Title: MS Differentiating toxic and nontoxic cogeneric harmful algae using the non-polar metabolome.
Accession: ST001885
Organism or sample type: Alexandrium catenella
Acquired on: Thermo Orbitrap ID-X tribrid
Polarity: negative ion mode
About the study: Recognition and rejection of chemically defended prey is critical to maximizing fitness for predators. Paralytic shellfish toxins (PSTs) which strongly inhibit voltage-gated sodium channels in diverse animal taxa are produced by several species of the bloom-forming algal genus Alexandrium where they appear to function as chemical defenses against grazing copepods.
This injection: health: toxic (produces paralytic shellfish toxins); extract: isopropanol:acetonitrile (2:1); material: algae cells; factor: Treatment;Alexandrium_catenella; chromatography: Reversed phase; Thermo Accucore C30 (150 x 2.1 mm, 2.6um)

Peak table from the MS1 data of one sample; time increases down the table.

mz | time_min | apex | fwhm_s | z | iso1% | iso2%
375.121 | 0.89 | 1.1e5 | 6 | - | - | -
705.328 | 0.89 | 1.1e5 | 14 | - | - | -
507.157 | 0.89 | 1.0e5 | 6 | - | - | -
209.085 | 0.89 | 1.0e5 | 6 | - | - | -
369.155 | 0.89 | 9.9e4 | 7 | - | - | -
379.176 | 0.89 | 9.9e4 | 6 | - | - | -
386.103 | 0.89 | 9.8e4 | 7 | - | - | -
697.315 | 0.89 | 9.7e4 | 9 | - | - | -
355.140 | 0.89 | 9.4e4 | 7 | - | - | -
434.159 | 0.89 | 9.3e4 | 7 | - | - | -
221.889 | 0.89 | 9.1e4 | 6 | - | - | -
471.180 | 0.89 | 8.9e4 | 8 | - | - | -
351.145 | 0.89 | 8.8e4 | 10 | - | - | -
273.125 | 0.89 | 8.5e4 | 6 | - | - | -
407.184 | 0.89 | 8.3e4 | 7 | - | - | -
449.195 | 0.89 | 8.3e4 | 6 | - | - | -
413.174 | 0.89 | 8.2e4 | 7 | - | - | -
421.187 | 0.89 | 8.0e4 | 10 | - | - | -
357.155 | 0.89 | 7.6e4 | 7 | - | - | -
417.132 | 0.89 | 7.5e4 | 7 | - | - | -
757.344 | 0.89 | 7.5e4 | 7 | - | - | -
413.182 | 0.89 | 7.4e4 | 4 | - | - | -
371.171 | 0.89 | 7.3e4 | 7 | - | - | -
1793.539 | 0.89 | 7.2e4 | 2 | - | - | -
275.129 | 0.89 | 7.1e4 | 8 | - | - | -
356.135 | 0.89 | 7.0e4 | 4 | - | - | -
473.195 | 0.89 | 6.9e4 | 7 | - | - | -
661.338 | 0.90 | 2.6e5 | 19 | - | - | -
265.109 | 0.90 | 1.4e5 | 7 | - | - | -
741.349 | 0.90 | 1.3e5 | 7 | 1 | 46 | -
467.154 | 0.90 | 1.2e5 | 9 | - | - | -
195.103 | 0.90 | 1.2e5 | 8 | - | - | -
263.129 | 0.90 | 9.4e4 | 9 | - | - | -
1103.680 | 0.90 | 9.4e4 | 4 | - | - | -
267.124 | 0.90 | 8.7e4 | 10 | - | - | -
291.124 | 0.90 | 8.5e4 | 8 | - | - | -
187.098 | 0.90 | 8.5e4 | 7 | - | - | -
1793.041 | 0.90 | 7.6e4 | 4 | - | - | -
163.840 | 0.91 | 4.0e5 | 8 | - | - | -
165.837 | 0.91 | 3.9e5 | 6 | - | - | -
399.166 | 0.91 | 2.9e5 | 7 | - | - | -
723.339 | 0.91 | 1.7e5 | 19 | - | - | -
415.161 | 0.91 | 1.3e5 | 6 | - | - | -
398.182 | 0.91 | 1.0e5 | 7 | - | - | -
713.310 | 0.91 | 8.4e4 | 7 | - | - | -
467.997 | 0.91 | 8.1e4 | 3 | - | - | -
221.118 | 0.91 | 8.1e4 | 7 | - | - | -
435.203 | 0.91 | 6.9e4 | 4 | - | - | -
223.098 | 0.91 | 6.8e4 | 9 | - | - | -
707.344 | 0.92 | 2.7e5 | 19 | 1 | 42 | -
167.834 | 0.92 | 1.6e5 | 4 | - | - | -
246.960 | 0.92 | 1.4e5 | 11 | - | - | -
289.938 | 0.92 | 1.0e5 | 8 | - | - | -
323.150 | 0.92 | 8.5e4 | 9 | - | - | -
455.185 | 0.92 | 8.4e4 | 9 | - | - | -
441.169 | 0.92 | 8.3e4 | 8 | - | - | -
287.096 | 0.92 | 8.0e4 | 6 | - | - | -
441.177 | 0.92 | 7.7e4 | 7 | - | - | -
325.148 | 0.92 | 7.6e4 | 7 | - | - | -
365.160 | 0.92 | 7.3e4 | 8 | - | - | -
1552.040 | 0.92 | 7.3e4 | 9 | - | - | -
355.131 | 0.92 | 6.9e4 | 9 | - | - | -
709.359 | 0.93 | 2.3e5 | 17 | 1 | 52 | -
431.171 | 0.93 | 2.0e5 | 8 | - | - | -
439.174 | 0.93 | 1.3e5 | 8 | - | - | -
662.341 | 0.93 | 1.2e5 | 11 | - | - | -
475.219 | 0.93 | 1.1e5 | 7 | - | - | -
301.112 | 0.93 | 8.0e4 | 8 | - | - | -
1115.715 | 0.93 | 7.7e4 | 3 | - | - | -
465.227 | 0.93 | 7.4e4 | 10 | - | - | -
725.354 | 0.94 | 1.8e5 | 14 | - | - | -
745.300 | 0.94 | 1.1e5 | 6 | 1 | 64 | -
307.121 | 0.94 | 9.9e4 | 9 | - | - | -
156.981 | 0.94 | 8.9e4 | 20 | - | - | -
271.146 | 0.94 | 7.7e4 | 6 | - | - | -
368.976 | 0.94 | 7.2e4 | 4 | - | - | -
529.139 | 0.94 | 7.1e4 | 3 | - | - | -
221.082 | 0.94 | 3.7e5 | 6 | - | - | -
501.196 | 0.94 | 1.2e5 | 8 | - | - | -
571.275 | 0.94 | 1.0e5 | 6 | - | - | -
543.207 | 0.94 | 7.5e4 | 7 | - | - | -
497.168 | 0.94 | 7.4e4 | 4 | - | - | -
439.198 | 0.94 | 6.9e4 | 8 | - | - | -
327.145 | 0.95 | 1.6e5 | 11 | - | - | -
273.081 | 0.95 | 1.3e5 | 5 | - | - | -
339.163 | 0.95 | 1.3e5 | 6 | - | - | -
510.110 | 0.95 | 1.2e5 | 4 | - | - | -
659.322 | 0.95 | 1.0e5 | 8 | - | - | -
301.120 | 0.95 | 9.3e4 | 9 | - | - | -
544.214 | 0.95 | 7.9e4 | 4 | - | - | -
412.967 | 0.95 | 7.5e4 | 4 | - | - | -
373.150 | 0.96 | 2.2e5 | 10 | 1 | 22 | 19
269.122 | 0.96 | 2.1e5 | 7 | 1 | 22 | -
159.975 | 0.96 | 1.6e5 | 25 | - | - | -
975.488 | 0.96 | 1.4e5 | 7 | 1 | 52 | 25
464.119 | 0.96 | 1.2e5 | 7 | - | - | -
755.329 | 0.96 | 8.6e4 | 19 | - | - | -
248.080 | 0.96 | 7.2e4 | 7 | - | - | -
249.153 | 0.97 | 3.5e5 | 6 | - | - | -
189.008 | 0.97 | 1.5e5 | 13 | - | - | -
425.182 | 0.97 | 1.1e5 | 9 | - | - | -
303.160 | 0.97 | 8.0e4 | 21 | - | - | -
1550.034 | 0.98 | 1.2e5 | 7 | 1 | 94 | -
341.179 | 0.98 | 8.2e4 | 8 | - | - | -
235.134 | 0.99 | 1.2e5 | 7 | - | - | -
820.519 | 0.99 | 1.2e5 | 5 | 2 | 116 | -
258.078 | 0.99 | 8.4e4 | 7 | - | - | -
657.148 | 1.00 | 1.3e5 | 9 | - | - | -
333.171 | 1.00 | 8.3e4 | 14 | - | - | -
193.087 | 1.00 | 7.2e4 | 8 | - | - | -
632.365 | 1.01 | 1.1e5 | 5 | - | - | -
285.117 | 1.01 | 9.3e4 | 8 | - | - | -
315.137 | 1.01 | 8.3e4 | 4 | - | - | -
304.914 | 1.01 | 8.3e4 | 16 | - | - | -
1079.747 | 1.01 | 7.9e4 | 8 | - | - | -
418.974 | 1.02 | 3.8e5 | 6 | 1 | 12 | -
359.126 | 1.02 | 1.4e5 | 7 | - | - | -
1273.790 | 1.02 | 1.3e5 | 11 | 1 | 68 | -
373.202 | 1.02 | 9.6e4 | 9 | - | - | -
173.435 | 1.02 | 8.5e4 | 17 | - | - | -
194.989 | 1.02 | 7.9e4 | 18 | - | - | -
283.192 | 1.02 | 7.6e4 | 9 | - | - | -
1067.702 | 1.03 | 3.1e5 | 9 | 1 | 55 | 30
182.987 | 1.03 | 1.7e5 | 6 | - | - | -
1103.679 | 1.03 | 1.3e5 | 4 | 1 | 68 | 76
701.174 | 1.03 | 7.4e4 | 13 | - | - | -
163.840 | 1.04 | 1.6e5 | 6 | - | - | -
309.171 | 1.04 | 1.1e5 | 14 | - | - | -
535.232 | 1.04 | 8.9e4 | 9 | - | - | -
257.820 | 1.05 | 3.7e5 | 8 | - | - | -
255.823 | 1.05 | 3.5e5 | 9 | - | - | -
195.812 | 1.05 | 2.1e5 | 6 | - | - | -
259.817 | 1.05 | 1.2e5 | 16 | - | - | -
219.846 | 1.05 | 1.1e5 | 18 | - | - | -
1227.784 | 1.06 | 8.8e4 | 7 | 1 | 72 | -
221.843 | 1.06 | 8.6e4 | 9 | - | - | -
717.169 | 1.06 | 7.6e4 | 14 | - | - | -
374.245 | 1.06 | 6.8e4 | 8 | - | - | -
420.251 | 1.06 | 1.6e5 | 8 | 1 | 25 | -
638.354 | 1.06 | 1.5e5 | 9 | 1 | 42 | -
351.181 | 1.06 | 9.3e4 | 11 | - | - | -
236.106 | 1.06 | 9.2e4 | 8 | - | - | -
622.359 | 1.07 | 2.2e5 | 12 | 1 | 38 | -
297.125 | 1.07 | 1.1e5 | 8 | - | - | -
1243.779 | 1.07 | 9.8e4 | 11 | 1 | 77 | -
724.342 | 1.07 | 8.0e4 | 16 | - | - | -
180.066 | 1.07 | 7.9e4 | 7 | - | - | -
534.229 | 1.08 | 3.9e5 | 8 | - | - | -
488.239 | 1.08 | 1.2e5 | 8 | - | - | -
407.169 | 1.09 | 1.7e5 | 7 | - | - | -
341.152 | 1.10 | 7.8e4 | 9 | - | - | -
295.137 | 1.11 | 1.7e5 | 9 | 1 | 18 | -
173.926 | 1.11 | 1.4e5 | 36 | - | - | -
387.286 | 1.11 | 1.2e5 | 6 | - | - | -
700.161 | 1.12 | 9.6e4 | 14 | 1 | 32 | -
468.971 | 1.13 | 1.4e5 | 6 | - | - | -
563.960 | 1.13 | 9.5e4 | 5 | - | - | -
283.138 | 1.14 | 1.6e5 | 11 | - | - | -
291.161 | 1.14 | 7.0e4 | 7 | - | - | -
448.175 | 1.14 | 6.8e4 | 8 | - | - | -
239.129 | 1.15 | 2.0e5 | 7 | 1 | 15 | -
269.130 | 1.16 | 4.0e5 | 6 | 1 | 14 | -
708.309 | 1.16 | 1.2e5 | 9 | - | - | -
720.342 | 1.16 | 9.4e4 | 7 | - | - | -
195.139 | 1.16 | 8.9e4 | 7 | - | - | -
242.083 | 1.18 | 3.9e5 | 8 | 1 | 18 | -
545.163 | 1.18 | 9.9e4 | 8 | - | - | -
574.038 | 1.19 | 1.3e5 | 17 | - | - | -
546.021 | 1.19 | 1.3e5 | 8 | - | - | -
275.166 | 1.19 | 7.3e4 | 9 | - | - | -
643.668 | 1.19 | 6.9e4 | 6 | - | - | -
1097.713 | 1.19 | 2.2e5 | 6 | - | - | -
478.833 | 1.19 | 1.9e5 | 8 | - | - | -
480.831 | 1.19 | 1.6e5 | 9 | - | - | -
548.018 | 1.19 | 1.1e5 | 8 | - | - | -
641.671 | 1.19 | 8.7e4 | 9 | - | - | -
1051.707 | 1.20 | 1.3e5 | 7 | 1 | 69 | -
399.158 | 1.20 | 8.3e4 | 9 | - | - | -
194.082 | 1.20 | 8.1e4 | 7 | - | - | -
707.305 | 1.22 | 3.3e5 | 9 | - | - | -
1098.717 | 1.22 | 1.6e5 | 6 | - | - | -
590.250 | 1.22 | 7.1e4 | 10 | - | - | -
699.158 | 1.23 | 2.3e5 | 15 | - | - | -
263.166 | 1.23 | 1.6e5 | 8 | - | - | -
671.328 | 1.23 | 9.5e4 | 9 | 1 | 53 | -
683.339 | 1.23 | 7.7e4 | 5 | - | - | -
339.217 | 1.23 | 7.6e4 | 11 | - | - | -
249.150 | 1.24 | 1.7e5 | 7 | 1 | 14 | -
785.321 | 1.24 | 1.5e5 | 8 | 1 | 44 | 50
709.302 | 1.24 | 1.1e5 | 9 | 1 | 49 | -
969.489 | 1.24 | 1.1e5 | 4 | 1 | 43 | -
313.239 | 1.26 | 1.3e5 | 7 | - | - | -
723.375 | 1.26 | 1.3e5 | 14 | 1 | 51 | -
1115.715 | 1.26 | 9.3e4 | 4 | - | - | -
477.175 | 1.26 | 9.2e4 | 9 | - | - | -
309.153 | 1.27 | 2.7e5 | 14 | - | - | -
1115.705 | 1.27 | 1.3e5 | 7 | - | - | -
311.223 | 1.27 | 8.6e4 | 22 | - | - | -
699.195 | 1.27 | 7.0e4 | 4 | - | - | -
170.833 | 1.28 | 3.8e5 | 31 | - | - | -
